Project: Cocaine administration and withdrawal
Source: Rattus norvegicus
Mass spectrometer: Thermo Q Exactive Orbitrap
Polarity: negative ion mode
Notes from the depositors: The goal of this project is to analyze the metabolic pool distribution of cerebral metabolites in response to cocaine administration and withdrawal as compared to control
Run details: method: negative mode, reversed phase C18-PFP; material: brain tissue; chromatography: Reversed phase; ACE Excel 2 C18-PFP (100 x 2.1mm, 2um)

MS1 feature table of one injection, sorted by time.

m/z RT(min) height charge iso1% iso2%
301.1 4.76 1.2e4 1 26 -
440.4 4.77 8.4e3 - - -
401.0 4.77 6.9e3 - - -
193.1 4.78 6.9e3 - - -
425.1 4.79 1.6e4 1 37 -
320.3 4.79 9.8e3 1 36 -
370.9 4.79 5.6e3 - - -
363.1 4.79 1.9e4 - - -
309.2 4.79 6.6e3 - - -
359.3 4.80 2.7e4 1 33 -
502.3 4.80 7.1e3 - - -
374.3 4.81 3.0e4 1 26 -
227.2 4.81 1.9e4 - - -
348.1 4.81 1.2e4 1 30 -
355.3 4.81 7.2e3 - - -
350.1 4.81 6.9e3 - - -
228.3 4.81 6.8e3 - - -
463.6 4.82 5.5e3 - - -
317.2 4.83 1.8e4 1 29 -
505.9 4.83 1.7e4 1 52 22
265.0 4.83 6.0e3 - - -
406.3 4.83 1.7e4 1 38 10
405.3 4.83 7.8e3 - - -
209.1 4.83 7.7e3 - - -
402.3 4.83 7.6e3 - - -
345.5 4.84 3.1e4 - - -
344.5 4.84 2.3e4 - - -
342.5 4.84 1.2e4 - - -
343.5 4.85 1.7e4 - - -
334.4 4.85 5.7e3 - - -
999.8 4.86 3.3e4 - - -
419.1 4.86 9.5e3 - - -
213.1 4.86 3.1e4 1 12 -
156.2 4.86 2.9e4 - - -
335.3 4.86 2.5e4 - - -
325.3 4.86 1.0e4 - - -
441.2 4.86 8.7e3 - - -
453.3 4.86 8.2e3 - - -
346.5 4.86 6.8e3 - - -
915.1 4.86 6.2e3 - - -
326.3 4.86 5.8e3 - - -
693.6 4.87 1.9e4 1 42 -
337.3 4.87 1.6e4 - - -
239.1 4.87 8.0e3 - - -
762.2 4.87 7.2e3 - - -
455.4 4.88 2.9e4 1 28 -
287.2 4.88 2.2e4 - - -
383.3 4.88 8.6e3 - - -
431.4 4.88 7.0e3 - - -
394.3 4.89 1.1e4 - - -
503.2 4.89 7.0e3 - - -
477.2 4.89 6.8e3 - - -
386.3 4.89 6.0e3 - - -
180.2 4.89 5.5e3 - - -
397.3 4.89 3.8e4 1 40 -
357.2 4.89 7.7e3 - - -
491.4 4.89 7.2e3 - - -
395.3 4.89 5.6e3 - - -
381.2 4.90 3.2e4 1 23 -
223.0 4.90 1.7e4 1 16 -
229.1 4.90 1.6e4 - - -
835.3 4.90 1.1e4 - - -
801.1 4.90 8.1e3 - - -
480.5 4.90 5.6e3 - - -
236.2 4.91 2.6e4 1 20 -
380.2 4.91 1.7e4 - - -
187.2 4.91 1.3e4 - - -
195.2 4.91 1.2e4 - - -
738.0 4.91 1.1e4 - - -
379.3 4.91 1.0e4 - - -
303.0 4.91 1.0e4 - - -
257.2 4.91 9.3e3 - - -
235.1 4.91 6.4e3 - - -
378.3 4.91 6.1e3 - - -
307.1 4.91 6.0e3 - - -
260.1 4.91 1.4e4 - - -
483.2 4.91 1.1e4 - - -
281.2 4.91 1.0e4 - - -
506.2 4.91 6.3e3 - - -
282.2 4.91 5.6e3 - - -
311.3 4.92 2.1e4 - - -
183.1 4.92 1.5e4 - - -
972.9 4.92 6.0e3 - - -
484.4 4.92 5.9e3 - - -
297.2 4.93 1.0e4 - - -
535.4 4.93 1.0e4 - - -
403.2 4.93 8.1e3 - - -
536.5 4.93 7.1e3 - - -
376.3 4.94 3.3e4 1 29 -
299.2 4.94 5.7e3 - - -
335.2 4.95 1.9e4 1 25 -
250.3 4.95 2.3e4 - - -
309.3 4.95 1.7e4 - - -
253.2 4.95 1.3e4 - - -
267.2 4.96 4.2e4 1 23 -
319.2 4.96 2.6e4 - - -
219.2 4.96 6.4e3 - - -
407.2 4.97 1.9e4 - - -
339.3 4.97 1.3e4 1 32 -
207.1 4.97 1.1e4 - - -
